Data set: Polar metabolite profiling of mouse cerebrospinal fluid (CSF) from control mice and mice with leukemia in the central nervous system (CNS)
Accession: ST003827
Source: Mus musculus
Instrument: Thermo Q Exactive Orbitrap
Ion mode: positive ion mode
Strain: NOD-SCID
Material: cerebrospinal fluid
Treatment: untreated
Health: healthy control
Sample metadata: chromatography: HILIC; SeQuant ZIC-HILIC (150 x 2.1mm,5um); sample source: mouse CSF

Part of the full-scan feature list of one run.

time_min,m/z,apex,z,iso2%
4.32,216.105,1.1e6,-,-
4.32,145.085,5.7e5,-,-
4.32,143.035,3.4e5,-,-
4.32,222.079,2.8e5,-,-
4.34,107.060,1.2e6,-,-
4.34,143.075,9.1e5,-,-
4.34,238.092,3.9e5,-,-
4.34,80.049,2.3e5,-,-
4.37,187.071,1.1e6,-,-
4.37,271.092,1.0e6,-,-
4.37,160.097,1.0e6,-,-
4.37,144.079,9.8e5,-,-
4.37,143.086,8.0e5,-,-
4.37,236.112,6.6e5,-,-
4.37,242.065,6.6e5,-,-
4.37,269.065,3.2e5,-,-
4.37,602.019,3.1e5,-,-
4.37,202.118,2.4e5,-,-
4.37,570.047,2.3e5,-,-
4.37,140.053,2.3e5,-,-
4.37,169.069,2.2e5,-,-
4.37,205.154,2.2e5,-,-
4.37,192.065,2.1e5,-,-
4.40,240.078,2.7e6,-,-
4.40,112.039,1.9e6,-,-
4.40,239.066,1.4e6,-,-
4.40,254.094,1.3e6,-,-
4.40,287.075,9.4e5,-,-
4.40,242.075,9.0e5,-,-
4.40,303.070,7.2e5,-,-
4.40,344.227,6.8e5,-,-
4.40,157.049,6.3e5,-,-
4.40,295.120,5.2e5,-,-
4.40,432.282,5.2e5,-,-
4.40,302.086,4.3e5,-,-
4.40,256.091,4.3e5,-,-
4.40,143.073,4.2e5,-,-
4.40,273.144,3.7e5,-,-
4.40,276.107,3.5e5,-,-
4.40,139.039,3.3e5,-,-
4.40,269.076,2.5e5,-,-
4.40,97.076,2.3e5,-,-
4.40,411.943,2.3e5,-,-
4.42,184.097,3.0e5,-,-
4.42,263.159,2.2e5,-,-
4.45,217.081,1.0e6,-,-
4.45,143.089,3.4e5,-,-
4.48,287.123,2.9e6,1,-
4.48,202.071,2.6e6,1,-
4.48,115.086,1.6e6,-,-
4.48,136.097,1.6e6,-,-
4.48,143.076,8.3e5,-,-
4.48,143.037,2.2e5,-,-
4.50,295.109,1.5e6,-,-
4.50,148.087,4.7e5,-,-
4.53,251.102,2.7e6,-,-
4.53,284.075,4.8e5,-,-
4.53,244.165,4.2e5,-,-
4.53,171.084,4.1e5,-,-
4.53,294.112,4.0e5,-,-
4.56,286.091,2.6e6,-,-
4.56,243.049,8.3e5,-,-
4.56,218.138,7.8e5,-,-
4.56,166.072,6.9e5,-,-
4.56,115.063,5.8e5,-,-
4.56,233.149,5.3e5,-,-
4.56,199.071,5.1e5,-,-
4.56,122.060,2.9e5,-,-
4.56,128.042,2.5e5,-,-
4.58,224.055,1.2e6,-,-
4.58,222.133,7.2e5,-,-
4.58,215.139,6.6e5,-,-
4.58,257.090,3.3e5,-,-
4.58,164.128,2.7e5,-,-
4.58,296.112,2.2e5,-,-
4.58,124.076,2.1e5,-,-
4.61,120.081,2.1e6,-,-
4.61,129.104,1.7e6,-,-
4.61,327.118,2.7e5,-,-
4.63,141.066,1.9e6,1,-
4.63,258.169,5.2e5,-,-
4.63,287.095,3.4e5,-,-
4.63,843.945,2.6e5,-,-
4.66,245.112,2.8e6,1,-
4.66,145.133,1.3e6,-,-
4.66,88.076,1.2e6,-,-
4.66,128.034,7.9e5,-,-
4.66,175.107,4.6e5,-,-
4.66,164.082,4.2e5,-,-
4.66,114.062,2.9e5,-,-
4.66,194.138,2.3e5,-,-
4.69,278.086,2.1e6,1,-
4.69,230.149,9.6e5,-,-
4.69,115.050,6.7e5,-,-
4.69,219.097,3.9e5,-,-
4.69,233.091,3.0e5,-,-
4.69,131.156,2.3e5,-,-
4.71,241.154,1.3e6,1,-
4.71,140.143,4.1e5,-,-
4.74,130.164,3.7e5,-,-
4.74,130.154,3.5e5,-,-
4.74,344.096,3.4e5,-,-
4.74,144.174,2.9e5,-,-
4.74,130.155,2.3e5,-,-
4.74,305.086,2.3e5,-,-
4.77,146.117,1.9e6,-,-
4.77,157.061,1.0e6,-,-
4.77,184.108,4.1e5,-,-
4.82,334.112,1.1e6,-,-
4.82,229.154,8.2e5,-,-
4.82,154.097,3.4e5,-,-
4.82,457.144,2.4e5,-,-
4.82,112.112,2.4e5,-,-
4.82,320.181,2.3e5,-,-
4.82,297.165,2.3e5,-,-
4.85,220.081,1.8e6,-,-
4.85,193.090,1.3e6,-,-
4.85,322.113,3.4e5,-,-
4.85,235.165,2.4e5,-,-
4.85,345.182,2.3e5,-,-
4.87,165.066,8.4e5,-,-
4.87,358.244,4.6e5,-,-
4.87,140.107,2.8e5,-,-
4.87,305.181,2.2e5,-,-
4.87,336.022,2.1e5,-,-
4.90,208.118,1.9e6,-,-
4.90,190.107,1.3e6,1,29
4.90,247.092,5.8e5,-,-
4.90,206.044,4.1e5,-,-
4.90,276.155,2.3e5,-,-
4.90,282.117,2.2e5,-,-
4.92,337.196,1.2e6,1,-
4.92,149.060,3.9e5,-,-
4.92,301.102,3.6e5,-,-
4.92,120.085,2.3e5,-,-
4.95,221.092,8.1e5,-,-
4.95,103.054,7.5e5,-,-
4.95,176.121,3.8e5,-,-
4.95,190.086,3.4e5,-,-
4.95,207.112,3.3e5,-,-
4.95,175.116,2.3e5,-,-
4.98,176.120,2.3e5,-,-
4.98,114.073,2.2e5,-,-
4.98,178.117,2.2e5,-,-
5.00,128.101,1.8e6,-,-
5.00,301.139,1.2e6,1,-
5.00,118.065,7.5e5,-,-
5.00,233.113,5.4e5,-,-
5.00,152.107,4.4e5,-,-
5.00,158.090,3.7e5,-,-
5.00,144.081,3.7e5,-,-
5.03,111.081,1.3e6,-,-
5.03,156.113,6.0e5,-,-
5.03,139.086,5.8e5,-,-
5.03,373.123,4.6e5,-,-
5.03,217.140,4.4e5,-,-
5.03,140.079,3.8e5,-,-
5.03,131.049,3.6e5,-,-
5.03,199.116,3.4e5,-,-
5.03,176.107,3.0e5,-,-
5.06,276.191,1.9e6,1,-
5.06,245.058,3.3e5,-,-
5.06,254.124,2.9e5,-,-
5.06,169.084,2.8e5,-,-
5.06,196.108,2.5e5,-,-
5.06,264.124,2.4e5,-,-
5.08,262.175,3.6e5,-,-
5.11,150.112,1.1e6,-,-
5.11,210.114,9.8e5,-,-
5.11,292.102,4.2e5,-,-
5.11,309.150,3.6e5,-,-
5.14,195.076,3.0e6,1,-
5.14,183.076,1.5e6,1,-
5.14,160.060,1.2e6,1,-
5.14,182.190,9.4e5,-,-
5.14,337.030,8.1e5,-,-
5.14,310.147,6.8e5,-,-
5.14,233.065,5.2e5,-,-
5.14,115.039,4.6e5,-,-
5.14,328.138,3.7e5,-,-
5.14,266.113,3.4e5,-,-
5.14,235.128,3.4e5,-,-
5.14,205.070,2.4e5,-,-
5.16,112.050,8.1e5,-,-
5.16,330.081,6.3e5,-,-
5.16,364.123,3.9e5,-,-
5.16,85.028,2.7e5,-,-
5.19,103.039,5.5e5,-,-
5.19,173.082,2.4e5,-,-
5.19,222.122,2.2e5,-,-
5.22,110.081,2.7e5,-,-
5.24,273.124,7.0e5,-,-
5.24,116.034,2.9e5,-,-
5.24,252.090,2.3e5,-,-
5.24,98.060,2.1e5,-,-
5.27,93.054,3.0e5,-,-
5.32,243.060,6.9e5,-,-
5.32,108.068,2.6e5,-,-
5.32,414.042,2.6e5,-,-
5.32,173.102,2.5e5,-,-
